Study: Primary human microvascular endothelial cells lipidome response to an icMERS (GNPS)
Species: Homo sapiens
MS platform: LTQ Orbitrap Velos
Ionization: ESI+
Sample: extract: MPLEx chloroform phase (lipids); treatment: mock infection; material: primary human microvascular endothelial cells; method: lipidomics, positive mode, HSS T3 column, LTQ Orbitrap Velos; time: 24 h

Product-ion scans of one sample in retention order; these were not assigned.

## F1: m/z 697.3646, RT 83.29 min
mass, Abundance
276.2219, 0.038
305.2086, 0.062
311.2985, 0.230
323.3761, 1.000
340.1276, 0.209
382.4168, 0.060
403.3027, 0.042
425.4549, 0.079
431.2653, 0.057
498.4097, 0.037
531.4135, 0.042
550.6049, 0.058
552.8811, 0.035
580.8796, 0.165
581.5990, 0.034
595.6776, 0.035
599.6332, 0.124
610.6021, 0.038
612.4610, 0.121
623.3599, 0.087
625.2638, 0.069
639.2048, 0.110
655.5028, 0.065
662.7562, 0.036
667.6843, 0.047
678.0216, 0.096
678.8383, 0.111
680.2042, 0.832

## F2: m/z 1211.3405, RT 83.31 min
mass, Abundance
293.2574, 0.225
301.2537, 0.095
656.6566, 0.203
671.8405, 0.345
714.6928, 0.232
811.5466, 0.144
830.0317, 0.234
884.0378, 0.174
943.2076, 0.212
955.2497, 0.203
983.0776, 0.207
1012.1778, 0.289
1019.7038, 0.173
1090.2146, 0.190
1094.7375, 0.120
1152.1218, 0.274
1155.2886, 0.143
1167.5652, 0.140
1174.7168, 0.203
1181.1694, 0.256
1183.4987, 0.718
1193.4327, 1.000
1194.3314, 0.210

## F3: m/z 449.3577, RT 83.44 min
mass, Abundance
141.1728, 0.899
142.0941, 0.817
143.1527, 0.216
149.0182, 0.089
150.1315, 0.039
289.2055, 0.346
290.1994, 1.000
291.1441, 0.762
307.2630, 0.078
308.3238, 0.320
309.3115, 0.435
344.4062, 0.020
350.3485, 0.024
363.6714, 0.022
389.3325, 0.025
391.2275, 0.026
393.2126, 0.028
431.5016, 0.188
432.4483, 0.044

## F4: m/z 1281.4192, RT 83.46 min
mass, Abundance
305.2393, 0.084
329.0174, 0.108
431.1238, 0.130
590.4545, 0.113
614.7264, 0.101
656.6496, 0.119
695.6980, 0.133
696.6865, 0.089
853.7773, 0.250
1000.0574, 0.281
1026.2048, 0.160
1027.7671, 0.523
1029.9054, 1.000
1030.7670, 0.233
1045.5514, 0.208
1047.2874, 0.144
1129.2997, 0.228
1130.1068, 0.245
1220.7294, 0.130
1223.3102, 0.148
1235.3835, 0.173
1236.3207, 0.151
1245.2417, 0.295
1245.9128, 0.133
1249.9155, 0.091
1255.4567, 0.101
1264.5155, 0.738
1265.4797, 0.214

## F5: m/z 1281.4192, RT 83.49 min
mass, Abundance
695.0798, 0.310
726.3604, 0.131
764.9907, 0.125
801.9324, 0.097
824.0865, 0.165
871.1519, 0.188
926.3720, 0.187
932.7518, 0.202
982.3557, 0.091
1011.4552, 0.177
1028.0043, 0.570
1030.1012, 0.133
1053.1733, 0.141
1061.3473, 0.186
1068.1370, 0.109
1069.9998, 0.088
1083.9133, 0.087
1107.8518, 0.184
1154.0763, 0.278
1171.7316, 0.642
1221.5186, 0.145
1222.6757, 0.165
1223.9303, 0.166
1230.9537, 0.323
1237.5776, 0.159
1263.3693, 1.000
1264.3390, 0.374
1265.4285, 0.233

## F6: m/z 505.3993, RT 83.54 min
mass, Abundance
100.1396, 0.127
143.0841, 0.124
175.1653, 0.086
177.2173, 0.131
194.0580, 0.053
221.2327, 0.056
265.3095, 0.159
285.1586, 0.059
305.1785, 0.079
312.1146, 0.074
318.3721, 0.074
328.2969, 0.109
350.1895, 0.074
361.2527, 0.053
363.4037, 0.088
403.0904, 0.099
411.3054, 0.086
418.0912, 0.109
430.3513, 0.083
442.4193, 0.152
445.4377, 0.185
446.3004, 0.055
447.3788, 0.629
471.4273, 0.171
475.2772, 0.118
487.5949, 1.000
488.9092, 0.245
497.0405, 0.730

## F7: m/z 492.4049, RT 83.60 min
mass, Abundance
175.0808, 0.079
202.1829, 0.083
208.0421, 0.125
224.0911, 0.097
226.1799, 0.070
283.3400, 0.072
284.2801, 0.090
352.6885, 0.114
356.9935, 0.093
380.3995, 0.083
381.3486, 0.104
393.1855, 0.113
397.3583, 0.062
402.2971, 0.158
404.1942, 0.067
419.4366, 0.098
432.3843, 0.138
433.2916, 0.215
434.3807, 0.277
435.1440, 0.091
435.7589, 0.085
446.6564, 0.070
447.4849, 1.000
456.1925, 0.085
456.8547, 0.088
474.4295, 0.938
475.3399, 0.293
484.2977, 0.221

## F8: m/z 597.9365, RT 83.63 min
mass, Abundance
270.2584, 0.121
275.2883, 0.159
280.3489, 0.147
300.0048, 0.195
329.0267, 0.114
353.2016, 0.114
368.9435, 0.200
372.8634, 0.191
387.9788, 0.136
432.5289, 0.118
439.8445, 0.186
441.4305, 0.116
457.0298, 0.291
458.3525, 0.161
469.2900, 0.122
520.4398, 0.115
523.4016, 0.169
524.8148, 0.124
525.5275, 0.167
537.4938, 0.218
539.1352, 0.312
540.3925, 1.000
562.4883, 0.217
566.4382, 0.145
579.6287, 0.369
580.6677, 0.427
581.4503, 0.438
582.4288, 0.144

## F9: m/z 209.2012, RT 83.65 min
mass, Abundance
139.1858, 0.045
149.0266, 1.000
167.1445, 0.473
191.0597, 0.769

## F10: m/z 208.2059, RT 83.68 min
mass, Abundance
207.1946, 0.010
208.1364, 0.012
208.1696, 0.232
208.2060, 1.000

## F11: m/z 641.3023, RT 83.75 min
mass, Abundance
203.2451, 0.047
241.0041, 0.025
267.2756, 0.475
283.3001, 0.172
311.2534, 0.057
340.0011, 0.205
352.4354, 0.023
357.3474, 0.024
385.8484, 0.031
436.1777, 0.024
453.4810, 0.028
469.3701, 0.036
483.4680, 0.058
524.7829, 0.061
578.8338, 0.039
580.9890, 0.021
581.6105, 0.024
583.4283, 0.049
595.5182, 0.053
606.5972, 0.022
609.5215, 0.020
614.4706, 0.027
622.1040, 0.034
622.9059, 0.169
623.8168, 0.242
624.4479, 1.000

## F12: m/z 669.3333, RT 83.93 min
mass, Abundance
165.1258, 0.027
295.2986, 0.689
311.2777, 0.181
312.2346, 0.031
339.9554, 0.226
389.1526, 0.023
436.1050, 0.052
534.7258, 0.028
538.5481, 0.028
550.9009, 0.121
552.7263, 0.395
554.8828, 0.023
564.9078, 0.028
594.2133, 0.025
609.5046, 0.063
611.4221, 0.032
624.0076, 0.022
630.9088, 0.052
642.9023, 0.033
650.7361, 0.139
652.1379, 1.000
652.8841, 0.032
660.3458, 0.044

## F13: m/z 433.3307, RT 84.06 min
mass, Abundance
85.1133, 0.493
127.1194, 0.814
141.1253, 0.985
149.0418, 0.320
273.8221, 0.037
275.1086, 0.910
289.0859, 1.000
291.3602, 0.023
293.2047, 0.261
307.2419, 0.346
319.1012, 0.024
320.9212, 0.076
322.9651, 0.040
357.2387, 0.021
373.2627, 0.023
375.2563, 0.024
416.3964, 0.034

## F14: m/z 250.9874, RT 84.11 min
mass, Abundance
176.0527, 0.027
223.9773, 0.216
241.9877, 1.000
250.9880, 0.582

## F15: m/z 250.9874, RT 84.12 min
mass, Abundance
81.0600, 0.039
98.9705, 0.103
109.0831, 0.037
112.1076, 0.035
123.0751, 0.167
137.1244, 0.128
139.0515, 0.036
149.0908, 0.098
152.1919, 0.226
155.0049, 0.060
164.1937, 0.047
167.1140, 0.103
175.1460, 0.318
177.1519, 0.068
180.1150, 0.113
182.0102, 0.101
188.8784, 0.051
191.0739, 0.413
193.1816, 0.064
201.0724, 0.046
223.2312, 0.106
232.2574, 0.121
233.2095, 1.000

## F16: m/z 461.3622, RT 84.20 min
mass, Abundance
99.1331, 0.526
141.1201, 0.794
149.0258, 0.120
155.1797, 0.552
167.0342, 0.054
289.1251, 1.000
302.1970, 0.055
303.1830, 0.731
307.1736, 0.530
321.2352, 0.389
403.2662, 0.044
443.6587, 0.028

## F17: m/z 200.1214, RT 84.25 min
mass, Abundance
58.9837, 0.180
97.0357, 0.095
103.1300, 0.537
140.1520, 0.693
141.1337, 0.064
141.9971, 0.068
154.1834, 1.000
156.0968, 0.099
159.1109, 0.412
163.8393, 0.209
182.1501, 0.498
183.1429, 0.792

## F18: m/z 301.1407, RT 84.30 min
mass, Abundance
164.8392, 0.121
187.1372, 0.043
189.0009, 0.097
195.0548, 0.097
202.0484, 0.058
211.1302, 0.105
213.0761, 0.045
214.0841, 0.076
215.1121, 0.036
217.1714, 0.043
217.9166, 0.043
227.2861, 0.531
240.2695, 0.701
241.1086, 0.196
241.9257, 0.056
243.2595, 0.076
245.1150, 0.239
255.3141, 0.079
259.2758, 0.046
264.8323, 0.040
265.8511, 0.124
283.0649, 1.000
284.2444, 0.374
292.1931, 0.154

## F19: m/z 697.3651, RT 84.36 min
mass, Abundance
284.2742, 0.083
311.3732, 0.168
312.3112, 0.058
322.8042, 0.045
340.0117, 0.144
371.6691, 0.030
391.2384, 0.028
398.4767, 0.046
419.3448, 0.038
423.1635, 0.042
425.4178, 0.038
453.2881, 0.030
469.4258, 0.050
552.7159, 0.029
566.8163, 0.183
573.7047, 0.110
580.8116, 0.064
582.3808, 0.034
590.9293, 0.042
599.6963, 0.048
601.0562, 0.063
612.2796, 0.033
637.6174, 0.041
639.5165, 0.107
661.4435, 0.040
667.3560, 0.028
678.8739, 0.098
680.2325, 1.000

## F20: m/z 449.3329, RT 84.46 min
mass, Abundance
83.0835, 0.080
85.0842, 0.639
86.0956, 0.207
99.0914, 0.457
100.1176, 0.112
119.0036, 0.030
141.1363, 0.891
143.1838, 0.243
149.0544, 0.086
150.0974, 0.205
151.0188, 0.063
249.2069, 0.070
276.8558, 0.044
289.2053, 0.458
290.1569, 0.876
291.2628, 1.000
292.1922, 0.029
307.2299, 0.111
308.3004, 0.281
309.2945, 0.456
364.1293, 0.041
376.1928, 0.038
389.3319, 0.051
391.1849, 0.154
393.0981, 0.054
413.3058, 0.121
431.3474, 0.225
433.1714, 0.046

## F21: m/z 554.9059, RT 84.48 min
mass, Abundance
267.2343, 0.021
270.2784, 0.036
271.3088, 0.020
297.3179, 0.063
298.3361, 0.030
313.3383, 0.021
354.3950, 0.030
469.4998, 0.029
470.4003, 0.050
496.5827, 0.027
497.5815, 0.028
536.6329, 0.259
537.8138, 1.000
538.6774, 0.023

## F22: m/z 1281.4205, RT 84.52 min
mass, Abundance
309.2314, 0.541
676.7361, 0.160
777.6888, 0.500
785.5288, 0.284
857.9416, 0.296
936.8143, 0.301
957.0492, 0.158
974.7755, 0.346
975.8529, 0.172
990.6563, 0.151
1029.9238, 0.473
1047.7561, 0.163
1050.1578, 0.567
1121.5385, 0.411
1129.8530, 0.153
1156.1035, 0.145
1174.8986, 0.174
1197.1244, 0.529
1200.3334, 0.259
1207.3330, 0.145
1221.5233, 1.000
1234.5300, 0.415
1236.5079, 0.184
1244.7678, 0.321
1246.2775, 0.478
1262.6375, 0.581
1263.3733, 0.808
1264.3859, 0.202

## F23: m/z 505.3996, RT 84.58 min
mass, Abundance
143.1577, 0.130
174.0852, 0.097
192.9866, 0.143
234.1988, 0.075
237.2704, 0.089
263.0745, 0.072
315.2455, 0.095
327.7145, 0.085
329.2515, 0.082
332.3438, 0.080
351.1766, 0.086
353.2348, 0.064
357.0547, 0.130
361.3799, 0.086
399.9319, 0.116
412.3202, 0.099
427.4817, 0.085
443.6523, 0.093
446.1847, 0.072
447.4457, 0.169
448.2523, 0.090
449.4995, 0.186
460.3857, 0.142
484.1826, 0.064
487.4395, 1.000
488.3811, 0.106
489.1670, 0.085
497.1367, 0.387

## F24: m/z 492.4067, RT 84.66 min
mass, Abundance
181.0806, 0.054
262.2258, 0.060
269.2573, 0.043
275.2660, 0.044
293.1105, 0.118
310.3086, 0.046
321.2027, 0.068
321.8987, 0.064
357.1433, 0.068
358.2347, 0.051
366.3885, 0.052
379.2748, 0.049
382.3416, 0.051
391.3772, 0.041
396.4320, 0.058
432.3637, 0.274
433.4782, 0.103
434.2330, 0.137
435.4174, 0.102
446.3590, 0.062
447.4032, 1.000
449.7190, 0.073
456.3701, 0.118
461.2363, 0.042
463.4683, 0.095
474.4007, 0.779
475.5477, 0.234
484.0224, 0.076

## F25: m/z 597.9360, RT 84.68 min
mass, Abundance
289.1470, 0.129
297.3300, 0.319
323.1980, 0.112
327.0902, 0.155
344.8418, 0.125
366.2576, 0.138
371.1763, 0.212
409.4722, 0.104
421.3801, 0.191
469.3807, 0.151
476.5763, 0.154
494.4912, 0.327
509.9222, 0.127
513.3544, 0.143
523.3401, 0.325
534.5035, 0.143
535.7715, 0.129
537.8145, 0.415
538.6854, 0.236
539.6497, 0.207
540.4911, 0.333
541.1909, 0.119
547.2638, 0.152
557.5804, 0.268
563.0391, 0.143
579.4659, 0.441
580.5288, 1.000
581.5072, 0.343

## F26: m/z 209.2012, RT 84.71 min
mass, Abundance
139.1261, 0.074
149.0345, 1.000
166.9677, 0.531
190.9962, 0.917

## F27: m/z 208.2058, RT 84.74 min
mass, Abundance
207.1943, 0.013
208.1368, 0.010
208.1696, 0.231
208.2060, 1.000
208.2372, 0.005
208.2461, 0.006

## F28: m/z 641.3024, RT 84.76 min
mass, Abundance
249.7735, 0.039
259.0815, 0.027
262.1206, 0.027
267.2612, 0.779
267.8841, 0.058
340.0106, 0.312
369.2568, 0.024
380.4004, 0.036
412.2350, 0.056
452.3379, 0.054
467.3207, 0.048
497.4882, 0.060
510.5382, 0.054
524.6806, 0.058
567.4642, 0.062
577.2961, 0.040
580.9103, 0.074
581.5815, 0.023
583.6274, 0.030
584.4039, 0.044
594.6742, 0.028
603.3278, 0.030
606.4802, 0.022
620.6860, 0.030
622.0659, 0.023
622.9969, 0.146
623.6083, 0.253
624.3997, 1.000

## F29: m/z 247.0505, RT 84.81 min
mass, Abundance
124.0779, 0.489
162.1929, 0.026
186.9543, 1.000
203.2249, 0.029
204.9955, 0.120
229.1635, 0.096
230.0969, 0.315

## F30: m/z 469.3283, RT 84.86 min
mass, Abundance
171.0578, 0.047
329.2182, 1.000
330.2910, 0.151
383.1714, 0.040
409.1938, 0.074
451.4642, 0.065
452.3950, 0.185

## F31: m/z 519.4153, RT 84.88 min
mass, Abundance
205.1294, 0.189
207.1647, 0.090
235.2593, 0.142
240.1277, 0.119
241.0671, 0.149
298.1518, 0.116
347.1412, 0.100
379.2517, 0.161
383.0954, 0.234
387.2896, 0.102
401.3188, 0.099
407.3085, 0.342
422.4480, 0.224
430.4021, 0.101
443.2471, 0.131
444.3275, 0.100
459.2309, 0.432
461.3176, 0.188
462.2292, 0.213
464.2334, 0.172
473.1292, 0.146
478.3093, 0.173
483.4620, 0.102
492.6798, 0.204
501.5196, 1.000
502.6522, 0.448
504.8319, 0.111
510.8182, 0.182

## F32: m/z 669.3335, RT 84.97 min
mass, Abundance
277.2125, 0.149
283.2722, 0.074
295.2576, 0.865
311.3178, 0.184
312.2118, 0.068
339.9720, 0.474
347.2603, 0.030
358.2929, 0.031
409.3229, 0.037
436.0718, 0.039
523.4095, 0.032
525.4096, 0.042
533.0137, 0.030
534.9073, 0.065
538.4443, 0.031
545.6130, 0.069
550.8680, 0.098
551.9418, 0.099
552.7827, 0.280
567.7830, 0.032
597.2494, 0.047
611.1825, 0.109
613.6174, 0.043
651.0942, 0.184
651.7875, 0.285
652.4241, 1.000
653.8684, 0.025
660.7847, 0.028

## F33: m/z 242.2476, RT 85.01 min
mass, Abundance
101.0986, 0.327
141.9996, 0.026
143.1336, 0.341
169.1741, 0.039
181.0302, 0.025
181.9487, 0.597
183.0732, 0.114
184.1224, 1.000
196.1406, 0.120
198.1190, 0.037
200.0496, 0.060
206.1884, 0.041
207.2523, 0.020
210.1848, 0.032
224.0435, 0.092
225.1381, 0.149

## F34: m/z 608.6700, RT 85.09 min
mass, Abundance
296.3350, 0.224
297.3084, 0.051
352.4134, 0.281
353.3996, 0.068
552.4846, 0.039
590.7528, 1.000
591.7443, 0.566

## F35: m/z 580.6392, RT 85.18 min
mass, Abundance
268.3250, 0.096
301.2091, 0.202
302.2130, 0.158
312.3895, 0.100
525.3357, 0.058
562.7188, 1.000
563.7015, 0.568

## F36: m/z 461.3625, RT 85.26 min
mass, Abundance
83.1056, 0.062
99.1209, 0.490
113.1239, 0.089
141.1382, 0.813
149.0324, 0.151
155.1382, 0.685
167.0194, 0.052
287.0805, 0.022
289.1191, 1.000
303.0772, 0.810
307.2242, 0.426
321.2166, 0.368
403.3195, 0.041
443.3162, 0.029

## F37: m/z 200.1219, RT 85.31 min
mass, Abundance
98.1191, 0.146
103.1102, 0.219
140.0813, 1.000
159.0258, 0.427
160.2012, 0.060
165.0317, 0.107
183.0595, 0.708

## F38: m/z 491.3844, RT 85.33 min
mass, Abundance
111.0854, 0.126
123.1129, 0.160
197.1756, 0.100
232.2888, 0.079
251.2835, 0.140
255.2503, 0.100
263.2999, 0.099
267.0016, 0.183
281.3092, 0.133
299.1397, 0.104
343.3785, 0.127
346.4260, 0.122
379.3268, 0.305
380.1266, 0.092
399.3528, 0.118
400.2394, 0.105
403.3939, 0.343
431.4039, 0.291
432.0283, 0.113
433.0951, 0.696
435.3648, 0.266
439.8735, 0.090
455.4479, 0.240
464.5384, 0.324
468.2682, 0.146
473.3574, 1.000
478.3743, 0.132
483.0389, 0.089

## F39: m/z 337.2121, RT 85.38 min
mass, Abundance
95.0828, 0.129
123.0320, 0.054
133.1637, 0.030
173.2195, 0.068
179.1535, 0.101
182.9430, 0.040
184.0690, 0.095
185.1842, 0.066
225.0424, 0.048
235.2513, 0.040
238.2244, 0.151
245.2250, 0.086
262.2069, 0.050
277.1322, 0.445
283.1706, 0.111
291.2167, 0.060
295.1263, 0.183
301.3156, 0.125
302.1530, 0.086
309.1889, 0.176
319.3080, 1.000
328.2800, 0.121

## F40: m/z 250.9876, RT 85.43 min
mass, Abundance
176.0525, 0.024
223.9770, 0.204
241.9877, 1.000
250.9880, 0.621

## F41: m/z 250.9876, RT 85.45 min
mass, Abundance
70.9137, 0.081
109.0663, 0.026
123.1631, 0.452
149.1302, 0.199
167.0046, 0.050
175.1417, 0.314
176.1296, 0.026
187.1309, 0.064
190.9843, 0.304
203.2610, 0.113
206.1722, 0.078
215.2329, 0.153
219.0313, 0.051
228.0837, 0.088
233.1494, 1.000

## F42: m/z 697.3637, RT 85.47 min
mass, Abundance
165.1973, 0.066
201.0661, 0.053
305.2867, 0.306
311.3630, 0.294
323.3036, 1.000
340.0121, 0.330
349.1751, 0.071
411.2876, 0.070
416.3926, 0.055
425.8533, 0.055
538.4991, 0.082
552.8341, 0.097
560.1113, 0.054
573.4284, 0.072
580.6815, 0.280
593.1951, 0.089
599.4983, 0.061
605.2394, 0.075
626.7490, 0.049
638.6702, 0.080
639.7422, 0.127
640.7343, 0.083
651.5984, 0.052
661.0924, 0.085
662.5801, 0.057
679.3640, 0.509
680.3597, 0.747
688.8777, 0.048

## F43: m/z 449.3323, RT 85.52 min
mass, Abundance
83.0774, 0.024
85.0961, 0.472
86.0879, 0.140
99.0978, 0.310
100.0997, 0.129
141.0887, 1.000
148.9728, 0.095
149.9911, 0.029
187.1622, 0.025
289.1632, 0.224
290.2050, 0.952
291.2170, 0.729
293.1294, 0.033
294.1784, 0.024
307.3453, 0.072
308.2535, 0.259
309.2269, 0.237
350.2580, 0.038
389.1524, 0.041
391.3227, 0.140
408.0804, 0.033
416.9651, 0.020
431.3576, 0.162
432.1768, 0.053
433.2490, 0.027

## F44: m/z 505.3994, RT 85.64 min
mass, Abundance
123.0527, 0.089
147.0113, 0.086
149.1676, 0.143
179.0856, 0.080
235.2709, 0.117
277.2914, 0.086
295.1729, 0.066
303.2779, 0.122
320.1814, 0.079
331.2216, 0.062
369.3664, 0.060
370.1960, 0.062
384.3535, 0.238
389.1505, 0.075
390.4044, 0.140
403.7182, 0.162
415.5016, 0.172
421.2684, 0.085
422.3351, 0.066
445.4599, 0.105
446.1064, 0.082
447.2414, 0.248
448.4594, 0.088
461.0641, 0.062
469.2520, 0.186
487.6584, 1.000
488.9283, 0.334
497.1977, 0.178

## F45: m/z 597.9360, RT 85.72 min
mass, Abundance
275.2614, 0.131
291.3116, 0.102
317.8537, 0.123
341.3417, 0.137
368.0963, 0.181
423.5119, 0.158
439.2474, 0.101
448.3601, 0.124
454.3724, 0.122
461.9240, 0.224
469.4864, 0.149
485.5253, 0.144
498.3708, 0.139
507.2901, 0.148
510.7729, 0.212
513.3624, 0.163
522.5183, 0.227
537.2762, 0.140
538.1718, 0.744
539.7550, 0.211
540.6346, 0.273
554.4073, 0.302
560.9969, 0.111
563.6932, 0.371
571.5413, 0.135
579.5674, 0.505
580.5677, 0.389
581.5783, 1.000

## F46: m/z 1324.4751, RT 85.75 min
mass, Abundance
291.8199, 0.143
603.1794, 0.193
628.9719, 0.446
673.7307, 0.102
686.4645, 0.138
705.7889, 0.700
719.1133, 0.460
855.0306, 0.454
962.0336, 0.206
977.5343, 1.000
1051.1749, 0.221
1058.0771, 0.333
1064.9056, 0.802
1102.7731, 0.389
1141.7545, 0.274
1187.3951, 0.140
1189.2043, 0.579
1210.0863, 0.526
1226.1497, 0.364
1235.5239, 0.556
1250.6227, 0.228
1279.8033, 0.614
1288.4697, 0.314
1294.3712, 0.327
1306.3488, 0.923

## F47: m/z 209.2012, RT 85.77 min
mass, Abundance
139.1266, 0.035
149.0458, 1.000
166.9985, 0.475
182.2345, 0.076
189.9997, 0.038
191.0767, 0.602

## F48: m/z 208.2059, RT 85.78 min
mass, Abundance
207.1952, 0.009
208.1367, 0.008
208.1697, 0.223
208.2062, 1.000
208.2546, 0.006

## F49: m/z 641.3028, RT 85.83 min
mass, Abundance
193.2119, 0.065
267.2802, 0.484
268.2461, 0.024
283.2961, 0.110
340.0591, 0.298
356.4392, 0.030
394.8455, 0.033
437.2299, 0.023
487.3967, 0.022
524.5737, 0.086
567.5768, 0.038
578.7512, 0.029
580.9543, 0.040
597.5394, 0.042
606.2986, 0.052
617.0930, 0.020
623.1998, 0.210
624.3361, 1.000

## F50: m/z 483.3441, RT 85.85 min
mass, Abundance
129.1042, 0.060
171.1362, 0.150
212.0628, 0.095
227.2032, 0.149
284.1558, 0.175
301.1763, 0.082
315.0907, 0.059
327.3378, 0.063
329.3461, 0.339
330.3008, 0.103
336.3350, 0.090
341.4012, 0.080
343.1481, 0.464
350.1451, 0.107
351.2057, 0.105
364.7260, 0.063
367.3473, 0.083
393.3662, 0.063
395.2443, 0.139
399.1744, 0.170
423.1310, 0.282
424.3122, 0.110
424.9555, 0.182
425.6571, 0.093
447.3957, 0.077
465.4473, 0.777
466.5356, 1.000
475.1263, 0.206

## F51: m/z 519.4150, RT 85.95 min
mass, Abundance
181.1478, 0.240
186.2389, 0.094
211.0216, 0.150
235.2747, 0.130
238.8761, 0.153
280.2283, 0.105
317.3762, 0.086
349.3702, 0.136
361.4106, 0.307
362.0854, 0.184
379.3492, 0.144
383.2809, 0.102
393.4527, 0.137
420.2672, 0.111
432.3462, 0.169
433.2810, 0.312
435.1068, 0.203
445.3688, 0.166
450.1718, 0.185
461.4328, 0.506
463.6534, 0.319
464.4779, 0.087
483.2141, 0.352
501.2599, 0.721
502.4467, 1.000
503.3595, 0.191
510.7242, 0.213
511.5208, 0.181
